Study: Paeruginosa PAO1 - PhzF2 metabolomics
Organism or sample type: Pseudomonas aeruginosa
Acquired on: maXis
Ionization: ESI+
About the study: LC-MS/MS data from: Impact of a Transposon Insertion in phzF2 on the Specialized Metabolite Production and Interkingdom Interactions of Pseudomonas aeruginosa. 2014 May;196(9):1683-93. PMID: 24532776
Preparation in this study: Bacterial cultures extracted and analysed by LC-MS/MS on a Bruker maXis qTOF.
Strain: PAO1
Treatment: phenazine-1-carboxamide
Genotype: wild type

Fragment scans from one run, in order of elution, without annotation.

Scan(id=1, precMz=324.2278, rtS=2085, msms={324.2324: 999, 198.0926: 766, 184.0769: 729, 172.0762: 688, 160.0768: 477, 186.0913: 322, 159.0688: 259, 185.0840: 252, 199.0951: 237, 212.1078: 211, 173.0822: 185, 225.1127: 174, 157.0917: 170, 200.1053: 141})

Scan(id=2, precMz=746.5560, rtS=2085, msms={605.5523: 999, 184.0737: 676, 606.5565: 411, 607.5579: 164, 339.2905: 103, 265.2507: 93, 267.2745: 83, 341.3010: 76, 342.3197: 76, 200.9501: 73, 340.2885: 68, 123.1185: 66, 186.0810: 63, 484.3453: 61})

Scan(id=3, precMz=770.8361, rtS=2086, msms={184.0742: 999, 226.9517: 540, 164.0096: 281, 294.9418: 238, 362.9281: 235, 768.5460: 195, 631.5611: 146, 158.9661: 142, 711.5273: 135, 430.9204: 114, 138.0572: 100, 120.9697: 89, 768.4927: 89, 338.2722: 78})

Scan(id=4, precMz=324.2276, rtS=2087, msms={172.0759: 999, 198.0921: 854, 185.0833: 698, 159.0688: 580, 173.0842: 493, 184.0758: 424, 160.0767: 415, 199.0979: 406, 211.1025: 328, 183.0674: 278, 186.0892: 183, 158.0576: 178, 200.1031: 160, 212.1069: 155})

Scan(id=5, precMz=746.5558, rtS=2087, msms={605.5526: 999, 184.0726: 639, 606.5527: 503, 226.9511: 182, 267.2724: 151, 607.5527: 127, 185.0748: 116, 308.2964: 107, 310.3095: 85, 341.2990: 80, 265.2516: 77, 155.0102: 74, 446.3002: 72, 135.0077: 69})

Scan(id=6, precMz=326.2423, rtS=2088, msms={159.0686: 999, 172.0771: 973, 173.0817: 563, 324.2310: 538, 198.0919: 515, 184.0764: 445, 185.0857: 333, 160.0763: 253, 210.0923: 173, 186.0919: 163, 242.1546: 134, 174.0831: 131, 214.1218: 131, 199.0974: 115})

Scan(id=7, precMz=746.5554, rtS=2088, msms={605.5510: 999, 184.0749: 640, 606.5552: 567, 267.2740: 141, 309.3018: 112, 308.2973: 106, 339.2919: 106, 603.5447: 100, 270.9773: 97, 265.2533: 94, 200.9538: 85, 266.2562: 85, 421.2717: 76, 198.0586: 68})

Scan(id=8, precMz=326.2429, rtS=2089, msms={172.0760: 999, 159.0682: 544, 324.2308: 333, 200.1045: 263, 160.0736: 248, 198.0914: 224, 173.0835: 177, 184.0761: 156, 256.1699: 128, 201.1107: 92, 185.0803: 88, 186.0920: 79, 214.1243: 77, 228.1418: 75})

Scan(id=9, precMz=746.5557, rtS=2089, msms={605.5521: 999, 184.0745: 456, 606.5576: 360, 607.5679: 193, 123.1150: 183, 265.2480: 129, 270.9780: 112, 185.0766: 104, 339.2925: 87, 340.2877: 87, 266.2526: 82, 336.9330: 82, 308.2963: 79, 608.5582: 62})

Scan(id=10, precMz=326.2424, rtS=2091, msms={172.0764: 999, 159.0680: 615, 198.0935: 225, 185.0831: 221, 160.0728: 148, 324.2265: 142, 173.0825: 139, 228.1364: 137, 214.1253: 128, 186.0896: 111, 184.0770: 109, 199.1006: 96, 256.1660: 79, 215.1277: 67})

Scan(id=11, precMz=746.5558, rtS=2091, msms={605.5502: 999, 184.0751: 371, 606.5564: 267, 607.5593: 102, 308.3003: 96, 268.9426: 77, 265.2507: 73, 341.3056: 71, 339.2872: 69, 404.9167: 67, 165.0193: 56, 111.1139: 50, 125.1396: 50, 131.0716: 48})

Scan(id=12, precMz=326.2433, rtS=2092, msms={326.2481: 999, 172.0767: 304, 159.0685: 201, 173.0813: 131, 198.0917: 96, 186.0918: 67, 160.0717: 50, 158.0623: 42, 199.0945: 42, 185.0830: 38, 174.0846: 37, 200.1094: 36, 257.1767: 34, 256.1625: 32})

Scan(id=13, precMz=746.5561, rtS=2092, msms={605.5492: 999, 606.5553: 410, 184.0750: 331, 200.9535: 142, 265.2562: 123, 608.5608: 123, 310.3181: 99, 270.9823: 90, 308.2958: 90, 339.2839: 79, 607.5565: 77, 366.2973: 71, 147.1217: 66, 186.0779: 63})

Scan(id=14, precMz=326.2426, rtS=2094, msms={172.0768: 999, 159.0683: 654, 173.0827: 452, 186.0906: 255, 200.1067: 243, 187.1004: 160, 160.0739: 156, 198.0910: 152, 214.1213: 140, 184.0751: 123, 123.0643: 99, 105.0679: 95, 215.1192: 95, 242.1587: 95})

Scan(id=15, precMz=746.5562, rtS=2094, msms={605.5513: 999, 184.0752: 631, 606.5512: 542, 607.5560: 199, 200.9541: 163, 135.0036: 136, 185.0785: 130, 339.2909: 125, 267.2711: 116, 226.9525: 98, 321.2805: 89, 109.1027: 77, 265.2525: 77, 308.2953: 71})

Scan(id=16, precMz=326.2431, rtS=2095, msms={326.2479: 999, 172.0758: 497, 159.0676: 199, 173.0824: 126, 214.1242: 89, 160.0674: 73, 198.0903: 71, 324.2266: 67, 107.0891: 43, 97.0969: 41, 121.1023: 41, 184.0776: 41, 172.0217: 39, 186.0985: 39})

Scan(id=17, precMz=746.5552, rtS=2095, msms={605.5493: 999, 184.0739: 616, 606.5507: 472, 158.9648: 108, 265.2588: 94, 308.2878: 94, 267.2653: 88, 608.5596: 88, 270.9825: 80, 309.2984: 80, 482.3301: 80, 607.5549: 72, 603.5160: 66, 268.9420: 58})

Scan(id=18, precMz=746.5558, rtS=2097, msms={605.5496: 999, 184.0742: 602, 606.5516: 594, 607.5640: 252, 265.2556: 84, 339.2939: 82, 603.5300: 74, 455.7620: 71, 608.5509: 68, 338.9647: 60, 386.0449: 60, 268.9343: 58, 135.0051: 55, 248.2383: 55})

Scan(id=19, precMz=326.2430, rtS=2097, msms={172.0778: 999, 159.0678: 740, 173.0864: 345, 172.0297: 284, 256.1694: 271, 279.1842: 259, 214.1375: 247, 200.1103: 234, 186.0943: 160})

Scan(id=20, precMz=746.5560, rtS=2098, msms={605.5521: 999, 606.5532: 405, 184.0734: 348, 308.2917: 126, 266.2601: 95, 226.9489: 71, 464.3089: 71, 340.2924: 64, 608.5803: 64, 604.5305: 60, 336.9270: 58, 165.1677: 55, 292.3089: 55, 607.5500: 55})

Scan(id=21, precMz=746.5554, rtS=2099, msms={605.5511: 999, 606.5526: 695, 184.0744: 488, 267.2680: 244, 265.2502: 190, 607.5590: 164, 339.2884: 141, 226.9493: 126, 308.2914: 92, 273.1933: 80, 164.0044: 72, 306.9038: 63, 179.1805: 60, 312.3338: 60})

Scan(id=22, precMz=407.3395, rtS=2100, msms={184.0742: 999, 264.2713: 321, 265.2709: 103, 124.9997: 79, 339.2306: 59, 133.9787: 56, 169.0465: 56, 332.3406: 54, 305.2063: 49, 266.2801: 39, 405.2051: 34})

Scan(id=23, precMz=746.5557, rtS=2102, msms={605.5547: 999, 606.5511: 468, 184.0756: 442, 607.5541: 256, 265.2527: 200, 267.2742: 180, 339.2891: 157, 185.0763: 131, 226.9569: 121, 270.9806: 118, 200.9540: 105, 482.3297: 88, 308.2898: 85, 321.3093: 75})

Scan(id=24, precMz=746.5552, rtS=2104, msms={605.5497: 999, 184.0743: 648, 606.5528: 531, 265.2555: 210, 267.2716: 169, 185.0803: 127, 607.5526: 127, 339.2947: 119, 341.3076: 105, 421.2811: 102, 200.9517: 86, 336.9269: 72, 111.1099: 69, 268.2730: 66})

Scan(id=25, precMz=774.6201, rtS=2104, msms={184.0743: 999, 226.9534: 184, 185.0810: 146, 430.9154: 102, 164.0110: 96, 158.9638: 94, 566.8880: 85, 362.9268: 80, 631.5610: 69, 183.9901: 66, 223.0686: 63, 128.9543: 61, 229.0145: 61, 290.0154: 61})

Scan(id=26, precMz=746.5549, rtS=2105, msms={605.5499: 999, 606.5491: 454, 184.0746: 413, 265.2481: 142, 339.2971: 106, 607.5588: 104, 270.9796: 101, 308.2928: 97, 309.3025: 72, 341.2979: 72, 608.5582: 70, 267.2614: 68, 181.1612: 58, 482.3208: 58})

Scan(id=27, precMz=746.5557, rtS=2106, msms={605.5487: 999, 606.5573: 743, 184.0748: 496, 308.2950: 230, 607.5585: 214, 185.0771: 178, 310.3131: 140, 342.3072: 126, 339.2947: 104, 265.2531: 101, 336.9317: 97, 219.2131: 88, 153.1248: 84, 483.3265: 84})

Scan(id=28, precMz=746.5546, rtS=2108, msms={605.5504: 999, 184.0742: 563, 606.5541: 473, 339.2856: 170, 265.2540: 156, 607.5605: 153, 267.2714: 122, 308.2922: 122, 341.3039: 119, 608.5684: 105, 185.0789: 93, 157.1093: 76, 336.9315: 76, 482.3367: 76})

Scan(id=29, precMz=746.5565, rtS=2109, msms={605.5511: 999, 184.0742: 523, 606.5543: 298, 607.5543: 181, 308.2960: 159, 265.2471: 110, 135.1183: 93, 341.3012: 90, 138.0551: 82, 200.9533: 82, 167.1774: 63, 340.2940: 60, 605.0913: 60, 109.1008: 57})

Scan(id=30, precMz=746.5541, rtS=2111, msms={605.5532: 999, 184.0749: 725, 606.5521: 652, 341.3006: 164, 608.5583: 164, 265.2518: 135, 339.2883: 126, 308.2996: 120, 226.9520: 117, 607.5510: 79, 310.3026: 72, 421.2810: 72, 416.1897: 69, 158.9637: 66})

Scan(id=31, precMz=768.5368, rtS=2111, msms={226.9501: 999, 164.0091: 854, 158.9640: 227, 294.9412: 215, 362.9302: 176, 430.9164: 149, 120.9636: 133, 605.5607: 121, 725.5052: 121, 768.5394: 110, 184.0779: 106, 461.2813: 102, 498.9020: 94, 570.3346: 94})

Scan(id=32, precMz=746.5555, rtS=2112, msms={605.5522: 999, 184.0747: 686, 606.5529: 368, 607.5552: 159, 95.0856: 90, 339.2905: 90, 309.3147: 88, 308.3028: 85, 603.5337: 83, 111.1162: 81, 270.9811: 78, 267.2709: 66, 455.7540: 66, 138.0532: 59})

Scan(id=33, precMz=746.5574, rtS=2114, msms={605.5497: 999, 184.0744: 543, 606.5533: 423, 341.3110: 184, 270.9814: 150, 135.0027: 102, 607.5527: 102, 480.3058: 94, 336.9261: 84, 158.9690: 76, 339.2900: 74, 363.9461: 74, 267.2692: 71, 321.2774: 69})

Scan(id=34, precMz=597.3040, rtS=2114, msms={226.9531: 999, 158.9633: 687, 171.1001: 625, 281.1015: 625, 163.1323: 593, 435.1902: 500, 527.3044: 500, 595.3423: 468})

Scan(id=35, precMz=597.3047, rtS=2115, msms={226.9520: 999, 435.1960: 785, 217.0017: 595, 483.3218: 547, 254.8960: 523, 269.2119: 500, 362.9341: 452, 403.2029: 452, 453.2128: 404, 595.3676: 357})

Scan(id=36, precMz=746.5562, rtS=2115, msms={605.5488: 999, 184.0738: 837, 606.5527: 442, 607.5609: 173, 267.2717: 105, 135.1160: 99, 308.2939: 99, 265.2488: 78, 270.9724: 78, 421.2720: 71, 341.3020: 65, 603.5290: 65, 164.0099: 63, 200.9555: 63})

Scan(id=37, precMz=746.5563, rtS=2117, msms={605.5528: 999, 606.5521: 362, 184.0737: 332, 607.5521: 140, 308.2975: 128, 265.2533: 104, 426.7586: 80, 165.1628: 72, 270.9759: 68, 482.3280: 58, 111.1151: 46, 115.0767: 46, 294.9429: 46, 430.9380: 46})

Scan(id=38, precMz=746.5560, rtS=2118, msms={605.5502: 999, 184.0732: 837, 606.5556: 615, 607.5593: 187, 265.2562: 181, 310.3096: 155, 200.9535: 136, 226.9519: 130, 308.2960: 117, 339.2931: 92, 111.1137: 76, 267.2656: 73, 421.2743: 73, 480.2950: 73})

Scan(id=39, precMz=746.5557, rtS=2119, msms={605.5517: 999, 184.0742: 627, 606.5505: 488, 308.2927: 174, 339.2864: 163, 265.2500: 150, 607.5497: 110, 185.0740: 96, 135.0027: 83, 365.1454: 64, 462.2841: 64, 155.0075: 62, 339.3222: 59, 475.8186: 59})

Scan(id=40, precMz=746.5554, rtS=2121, msms={605.5499: 999, 184.0750: 456, 606.5536: 423, 336.9272: 145, 607.5616: 105, 133.0849: 103, 608.5530: 101, 226.9437: 91, 267.2666: 89, 265.2557: 87, 200.9567: 82, 308.2940: 80, 339.2910: 80, 421.2755: 65})

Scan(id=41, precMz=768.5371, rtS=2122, msms={226.9523: 999, 164.0090: 491, 430.9092: 293, 294.9332: 178, 362.9294: 169, 498.9019: 136, 631.5634: 136, 227.9527: 128, 605.5718: 124, 184.0737: 120, 314.0863: 120, 628.5392: 116, 725.5132: 116, 627.5372: 111})

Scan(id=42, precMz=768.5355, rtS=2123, msms={164.0090: 999, 226.9532: 620, 120.9665: 241, 158.9644: 238, 725.5229: 193, 184.0722: 175, 294.9406: 149, 430.9112: 137, 122.0671: 126, 498.9168: 108, 264.2690: 100, 205.0389: 97, 204.0805: 89, 366.1446: 82})

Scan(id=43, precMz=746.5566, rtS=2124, msms={605.5510: 999, 184.0722: 416, 606.5526: 283, 308.2981: 170, 270.9795: 70, 607.5533: 60, 482.3225: 57, 265.2490: 53, 337.3582: 53, 111.1203: 51, 321.2735: 49, 135.0026: 47, 267.2669: 47, 309.2317: 47})

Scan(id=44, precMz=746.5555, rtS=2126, msms={605.5522: 999, 184.0737: 833, 606.5526: 621, 607.5518: 131, 339.2885: 128, 185.0770: 107, 308.2933: 86, 111.1203: 80, 270.9775: 77, 266.2618: 74, 267.2715: 74, 200.9534: 71, 198.0470: 68, 321.1024: 68})

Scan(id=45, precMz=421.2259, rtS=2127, msms={221.0550: 999, 321.1472: 833, 146.9814: 749, 203.0407: 178, 164.9965: 166, 277.1184: 151, 322.1504: 115, 323.1510: 115, 177.0365: 99, 149.0261: 95, 255.0101: 95, 350.1576: 91, 184.0710: 87, 307.9849: 87})

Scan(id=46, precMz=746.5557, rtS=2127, msms={605.5500: 999, 184.0743: 634, 606.5531: 540, 607.5484: 223, 341.3054: 171, 339.2860: 142, 265.2548: 136, 226.9523: 126, 421.2635: 110, 482.3180: 110, 308.2930: 103, 603.5384: 103, 336.9239: 94, 185.0732: 91})

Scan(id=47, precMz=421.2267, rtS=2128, msms={146.9827: 999, 321.1447: 833, 221.0549: 821, 203.0454: 320, 322.1479: 187, 141.0886: 150, 164.9939: 89, 259.2476: 59, 242.1547: 54, 278.1257: 51, 303.6974: 51, 120.9647: 49, 222.0598: 49, 241.1819: 49})

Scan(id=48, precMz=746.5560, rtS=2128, msms={605.5500: 999, 184.0732: 704, 606.5563: 584, 341.3083: 157, 308.2981: 149, 265.2514: 146, 339.2879: 140, 270.9797: 117, 336.9189: 103, 607.5541: 94, 604.5311: 74, 606.4955: 72, 227.1995: 69, 247.2485: 69})

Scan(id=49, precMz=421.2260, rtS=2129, msms={321.1444: 999, 146.9825: 804, 221.0570: 387, 203.0472: 155, 322.1501: 110, 147.9859: 101, 141.0904: 87, 184.0732: 78, 247.0724: 69, 241.1794: 58, 222.0607: 52, 164.9991: 45, 387.2299: 45, 138.9049: 40})

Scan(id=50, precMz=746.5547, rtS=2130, msms={605.5529: 999, 184.0729: 598, 606.5571: 370, 607.5609: 146, 308.2968: 135, 227.2018: 125, 339.2945: 98, 270.9797: 89, 265.2550: 74, 341.3085: 72, 176.0722: 65, 107.0872: 58, 265.9592: 58, 605.4872: 58})

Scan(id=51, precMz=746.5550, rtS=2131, msms={605.5491: 999, 606.5545: 459, 184.0745: 435, 200.9509: 104, 308.2942: 87, 185.0789: 82, 339.2917: 74, 265.2558: 71, 607.5611: 69, 310.2988: 67, 179.1912: 61, 111.1203: 54, 307.1896: 54, 411.4370: 54})

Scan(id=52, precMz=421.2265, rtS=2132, msms={321.1456: 999, 146.9829: 912, 221.0554: 505, 322.1490: 218, 203.0473: 135, 222.0632: 82, 141.0892: 80, 184.0843: 70, 277.1330: 58, 188.0086: 56, 193.0642: 56, 205.1526: 48, 264.2753: 48, 275.1653: 48})

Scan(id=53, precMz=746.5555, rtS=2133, msms={605.5511: 999, 184.0743: 547, 606.5568: 383, 339.2982: 156, 267.2659: 82, 310.3129: 82, 308.2946: 65, 341.3026: 63, 200.9526: 59, 498.9061: 59, 226.9469: 50, 421.2291: 50, 268.2716: 48, 607.5523: 48})

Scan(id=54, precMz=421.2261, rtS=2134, msms={321.1438: 999, 146.9824: 765, 221.0567: 715, 322.1445: 187, 203.0448: 163, 141.0884: 157, 222.0591: 123, 184.0725: 117, 147.9854: 90, 120.9658: 88, 164.9922: 71, 157.0741: 57, 185.0217: 46, 247.0806: 46})

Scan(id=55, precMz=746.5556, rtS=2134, msms={605.5504: 999, 606.5548: 374, 184.0729: 347, 308.2971: 160, 607.5555: 160, 265.2535: 141, 339.2902: 109, 341.3018: 88, 227.2008: 79, 336.9277: 66, 135.1182: 60, 226.9521: 60, 606.2357: 60, 135.0031: 58})

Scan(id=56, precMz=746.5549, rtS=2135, msms={605.5516: 999, 184.0724: 490, 606.5529: 454, 607.5568: 220, 308.2945: 165, 341.3081: 115, 265.2572: 93, 267.2664: 93, 125.0020: 91, 270.9845: 91, 227.2043: 88, 185.0770: 81, 200.9559: 72, 226.9518: 69})

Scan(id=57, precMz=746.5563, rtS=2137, msms={605.5512: 999, 184.0738: 538, 606.5529: 505, 339.2883: 73, 121.1003: 69, 308.2955: 69, 482.3228: 62, 608.5593: 57, 141.1637: 55, 159.1192: 53, 144.0772: 51, 200.9570: 51, 265.2521: 51, 270.9883: 51})

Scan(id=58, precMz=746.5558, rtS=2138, msms={605.5499: 999, 606.5516: 559, 184.0746: 374, 607.5634: 151, 200.9580: 89, 308.3033: 89, 265.2573: 87, 339.2876: 87, 135.1197: 82, 226.9461: 82, 249.2530: 73, 158.9653: 69, 336.9317: 69, 608.5739: 67})

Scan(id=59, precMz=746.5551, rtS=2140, msms={605.5506: 999, 606.5519: 492, 184.0742: 462, 308.2960: 166, 607.5656: 147, 185.0792: 82, 265.2526: 77, 341.3065: 77, 270.9763: 55, 226.9503: 52, 267.2642: 52, 137.1389: 50, 153.1639: 50, 138.0625: 47})

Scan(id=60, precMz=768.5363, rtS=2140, msms={226.9512: 999, 164.0096: 615, 294.9391: 298, 362.9270: 294, 184.0750: 287, 627.5220: 234, 430.9203: 230, 120.9681: 196, 631.5797: 162, 182.0184: 143, 158.9639: 136, 628.5394: 121, 498.9095: 102, 726.5054: 94})

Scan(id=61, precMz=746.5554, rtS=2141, msms={605.5524: 999, 606.5515: 650, 184.0726: 570, 607.5600: 196, 308.2943: 162, 267.2661: 141, 482.3137: 138, 339.2911: 135, 265.2532: 120, 109.1012: 116, 341.2959: 92, 309.2988: 86, 137.1327: 74, 151.1501: 70})

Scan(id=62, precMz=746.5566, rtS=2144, msms={605.5518: 999, 184.0740: 512, 606.5604: 428, 265.2567: 174, 308.3004: 118, 336.9350: 99, 341.3067: 88, 310.3189: 76, 267.2646: 65, 270.9797: 59, 309.3029: 59, 606.6573: 59, 482.3238: 55, 226.9482: 50})

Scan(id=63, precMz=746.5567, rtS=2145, msms={605.5529: 999, 606.5550: 612, 184.0750: 472, 607.5532: 155, 200.9524: 116, 270.9779: 96, 339.2912: 94, 226.9525: 85, 308.2937: 74, 340.2974: 74, 247.2445: 68, 267.2699: 68, 164.0067: 59, 95.0884: 52})

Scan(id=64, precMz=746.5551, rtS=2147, msms={605.5516: 999, 184.0739: 453, 606.5535: 336, 308.2936: 153, 607.5587: 150, 265.2550: 129, 482.3161: 100, 200.9529: 83, 339.2931: 81, 226.9513: 76, 158.9611: 74, 341.3112: 72, 135.0086: 62, 268.9505: 62})

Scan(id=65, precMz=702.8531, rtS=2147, msms={226.9514: 999, 158.9630: 374, 294.9397: 273, 362.9232: 248, 299.0655: 222, 355.0656: 201, 430.9127: 164, 339.2840: 130, 188.1041: 118, 564.5273: 118, 363.9280: 113, 362.8047: 101, 228.2025: 92, 340.2876: 92})

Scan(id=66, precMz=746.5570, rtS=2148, msms={605.5518: 999, 184.0728: 648, 606.5564: 327, 607.5546: 169, 339.2930: 163, 342.3136: 116, 341.3051: 90, 608.5511: 79, 308.2868: 76, 309.2979: 76, 109.0997: 74, 137.1410: 71, 95.0874: 69, 185.0752: 69})

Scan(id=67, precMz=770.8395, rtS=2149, msms={184.0740: 999, 164.0086: 889, 226.9531: 855, 294.9374: 319, 362.9254: 285, 768.5512: 262, 430.9125: 224, 158.9654: 194, 627.5263: 118, 430.9576: 103, 267.2672: 95, 256.2687: 91, 355.2206: 91, 605.5610: 91})

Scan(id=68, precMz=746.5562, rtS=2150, msms={605.5491: 999, 184.0739: 504, 606.5558: 458, 267.2663: 142, 607.5606: 135, 270.9730: 122, 200.9538: 100, 265.2565: 86, 339.2896: 76, 336.9288: 73, 341.3138: 73, 338.9772: 71, 308.2960: 66, 499.9241: 66})

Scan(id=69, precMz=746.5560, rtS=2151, msms={605.5491: 999, 606.5514: 516, 184.0731: 501, 607.5588: 177, 308.2979: 140, 267.2671: 113, 158.9707: 81, 265.2500: 81, 341.3058: 81, 336.9311: 79, 149.1357: 66, 430.9086: 66, 266.2704: 64, 270.9724: 64})

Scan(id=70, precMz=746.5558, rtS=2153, msms={605.5514: 999, 184.0750: 558, 606.5547: 388, 308.2957: 151, 607.5468: 119, 265.2520: 92, 133.0919: 81, 268.9442: 79, 270.9818: 79, 226.9511: 72, 109.1006: 70, 267.2671: 68, 341.3008: 64, 608.5735: 60})

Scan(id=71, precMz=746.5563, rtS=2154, msms={605.5515: 999, 184.0736: 833, 606.5546: 613, 265.2564: 196, 483.3388: 150, 308.2914: 125, 607.5621: 120, 339.2877: 117, 267.2704: 98, 186.0835: 93, 341.3040: 82, 226.9458: 76, 540.3394: 71, 294.9391: 68})

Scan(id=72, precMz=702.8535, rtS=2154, msms={226.9516: 999, 362.9250: 281, 355.0699: 182, 158.9645: 159, 223.0694: 141, 294.9419: 129, 563.5370: 108, 357.0580: 105, 430.9117: 99, 339.2891: 96, 241.1933: 75, 299.0674: 75, 109.1027: 72, 430.9622: 69})

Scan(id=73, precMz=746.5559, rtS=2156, msms={605.5516: 999, 184.0746: 788, 606.5547: 419, 607.5621: 146, 265.2546: 129, 267.2680: 129, 341.3052: 111, 308.3010: 103, 226.9478: 91, 198.0526: 82, 227.2004: 76, 200.9490: 73, 123.1177: 67, 609.6036: 64})

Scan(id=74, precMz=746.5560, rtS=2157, msms={605.5518: 999, 184.0742: 677, 606.5544: 497, 607.5578: 150, 265.2525: 145, 339.2942: 137, 226.9533: 119, 341.3025: 112, 482.3289: 89, 123.1166: 84, 267.2679: 76, 310.3122: 68, 166.1300: 66, 570.7672: 63})

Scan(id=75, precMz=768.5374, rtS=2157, msms={226.9529: 999, 164.0095: 529, 294.9370: 268, 158.9667: 199, 184.0755: 166, 362.9285: 153, 631.5464: 131, 498.9076: 121, 430.9152: 111, 627.5401: 108, 725.5067: 85, 165.0114: 78, 96.0868: 75, 226.9909: 75})

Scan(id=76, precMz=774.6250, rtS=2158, msms={184.0748: 999, 226.9523: 372, 185.0758: 153, 362.9290: 120, 294.9351: 118, 578.5031: 71, 104.1041: 60, 227.9595: 60, 340.2791: 55, 579.5270: 55, 131.1493: 52, 242.9320: 52, 283.0182: 52, 613.5477: 52})

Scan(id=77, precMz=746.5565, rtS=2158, msms={605.5497: 999, 184.0735: 452, 606.5533: 362, 607.5570: 154, 267.2713: 122, 339.2922: 105, 200.9551: 97, 404.9226: 76, 336.9268: 65, 270.9731: 61, 111.1174: 50, 158.9658: 48, 604.5031: 48, 308.2954: 46})

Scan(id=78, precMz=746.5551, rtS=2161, msms={605.5536: 999, 184.0733: 502, 606.5535: 448, 607.5538: 145, 308.2980: 112, 265.2488: 98, 267.2623: 65, 336.9323: 62, 603.5341: 62, 339.2930: 58, 124.9998: 56, 185.0761: 56, 562.4794: 54, 361.2388: 51})

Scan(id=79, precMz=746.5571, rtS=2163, msms={605.5505: 999, 184.0731: 597, 606.5511: 443, 607.5514: 237, 185.0758: 163, 340.2946: 86, 265.2538: 84, 339.2892: 81, 482.3206: 69, 341.3043: 65, 308.2959: 62, 95.0914: 60, 270.9795: 60, 184.1060: 57})

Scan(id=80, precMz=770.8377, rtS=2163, msms={226.9520: 999, 184.0739: 872, 164.0091: 547, 362.9229: 341, 158.9662: 238, 430.9159: 186, 195.0031: 159, 725.5583: 139, 294.9391: 123, 566.5610: 119, 726.5104: 119, 566.8929: 115, 605.5488: 107, 173.1190: 103})

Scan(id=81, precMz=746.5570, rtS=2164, msms={605.5510: 999, 606.5546: 684, 184.0729: 563, 200.9502: 213, 308.2929: 160, 607.5550: 148, 482.3243: 90, 267.2703: 82, 339.2933: 80, 336.9328: 73, 483.3296: 73, 185.0783: 70, 265.2501: 70, 247.2411: 68})

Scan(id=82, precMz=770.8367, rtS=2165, msms={184.0737: 999, 164.0102: 833, 226.9532: 677, 362.9282: 275, 158.9628: 261, 768.5377: 221, 294.9385: 195, 430.9146: 166, 627.5332: 159, 165.0116: 148, 498.9038: 134, 227.9521: 109, 431.9049: 94, 177.1077: 90})

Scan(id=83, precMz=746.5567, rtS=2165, msms={605.5520: 999, 184.0739: 607, 606.5547: 456, 607.5604: 210, 308.2916: 138, 200.9514: 109, 265.2607: 99, 270.9784: 84, 185.0773: 81, 341.3076: 72, 247.2148: 64, 608.5746: 64, 113.0992: 57, 121.0980: 57})

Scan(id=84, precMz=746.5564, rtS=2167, msms={605.5489: 999, 184.0744: 650, 606.5536: 621, 607.5555: 343, 308.2940: 161, 200.9535: 155, 309.2979: 124, 267.2668: 121, 336.9289: 118, 339.2888: 118, 430.9039: 108, 226.9500: 93, 270.9825: 93, 362.9200: 93})

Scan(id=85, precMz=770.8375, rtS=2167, msms={226.9530: 999, 184.0749: 929, 164.0091: 453, 362.9247: 439, 294.9393: 379, 158.9657: 261, 430.9128: 181, 627.5168: 154, 768.5660: 137, 120.9684: 131, 605.5515: 117, 725.5099: 111, 631.5688: 107, 498.9002: 97})

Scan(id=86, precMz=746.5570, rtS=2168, msms={605.5516: 999, 184.0739: 787, 606.5522: 591, 200.9544: 180, 607.5601: 168, 341.3104: 114, 339.2899: 104, 308.2964: 82, 185.0741: 79, 176.9993: 73, 608.5654: 73, 95.0874: 70, 606.4457: 70, 135.0071: 66})

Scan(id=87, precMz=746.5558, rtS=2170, msms={605.5507: 999, 184.0735: 599, 606.5543: 435, 308.2985: 171, 607.5569: 139, 185.0775: 116, 95.0847: 111, 226.9538: 109, 265.2569: 109, 339.2854: 99, 309.2926: 87, 134.9993: 79, 404.9171: 74, 267.2683: 72})

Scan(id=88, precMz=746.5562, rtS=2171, msms={605.5508: 999, 184.0739: 690, 606.5582: 566, 226.9529: 171, 308.2935: 152, 607.5630: 138, 265.2563: 130, 267.2710: 108, 185.0787: 97, 200.9595: 91, 336.9287: 88, 309.2949: 86, 339.2932: 86, 270.9779: 77})

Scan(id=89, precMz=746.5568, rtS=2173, msms={605.5530: 999, 184.0732: 963, 606.5542: 440, 607.5586: 115, 308.2968: 113, 185.0796: 97, 608.5471: 87, 267.2691: 85, 339.2900: 82, 482.3191: 82, 404.9092: 79, 226.9513: 74, 199.1707: 69, 121.1003: 67})

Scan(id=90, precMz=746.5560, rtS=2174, msms={605.5543: 999, 184.0749: 414, 606.5587: 390, 607.5651: 168, 308.2939: 112, 339.2910: 110, 265.2581: 82, 342.3145: 71, 341.3025: 69, 270.9742: 67, 310.3131: 65, 200.9542: 63, 226.9487: 63, 421.2715: 56})

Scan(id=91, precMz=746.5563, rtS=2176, msms={605.5490: 999, 606.5540: 464, 184.0747: 374, 226.9504: 147, 265.2567: 96, 607.5654: 92, 268.2748: 72, 185.0798: 69, 308.2964: 53, 123.1239: 51, 177.1291: 47, 185.1489: 47, 336.9280: 47, 337.9247: 47})
